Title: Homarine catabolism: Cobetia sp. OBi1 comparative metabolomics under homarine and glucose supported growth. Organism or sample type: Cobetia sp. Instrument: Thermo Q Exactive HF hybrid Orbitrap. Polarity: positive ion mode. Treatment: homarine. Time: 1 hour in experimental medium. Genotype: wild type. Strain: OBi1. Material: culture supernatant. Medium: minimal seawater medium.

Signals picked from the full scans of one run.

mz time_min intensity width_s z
352.260 4.24 2.6e4 13 -
87.863 4.24 2.1e4 7 -
95.025 4.25 1.8e5 223 -
194.998 4.25 5.7e4 87 -
343.174 4.25 3.1e4 67 -
68.050 4.25 2.4e4 24 -
258.170 4.27 6.9e4 44 -
214.984 4.27 3.1e4 73 -
358.130 4.27 2.9e4 29 -
217.108 4.27 2.4e4 40 -
326.208 4.27 2.2e4 7 -
140.144 4.27 2.2e4 11 -
136.051 4.28 1.4e5 22 -
89.073 4.28 7.9e4 14 -
89.082 4.28 2.9e4 9 -
124.112 4.28 2.1e4 7 -
361.149 4.28 2.0e4 8 -
202.098 4.30 1.7e5 297 -
129.103 4.30 1.6e5 13 -
115.087 4.30 7.3e4 17 -
94.546 4.30 2.6e4 13 -
381.275 4.30 2.0e4 10 -
216.124 4.30 2.0e4 9 -
167.045 4.31 1.8e5 20 -
499.189 4.31 9.4e4 39 -
127.073 4.31 8.1e4 22 -
365.317 4.31 2.2e4 12 -
102.034 4.33 3.1e4 12 -
117.103 4.33 2.9e4 20 -
95.050 4.33 2.8e4 43 -
405.135 4.33 2.7e4 28 -
536.166 4.33 2.4e4 14 -
67.030 4.33 2.0e4 8 -
398.995 4.34 2.8e4 17 -
114.559 4.34 2.7e4 14 -
129.139 4.34 2.4e4 8 -
184.134 4.34 2.2e4 9 -
125.083 4.36 1.6e5 99 -
134.060 4.36 4.9e4 23 -
478.208 4.36 4.2e4 43 -
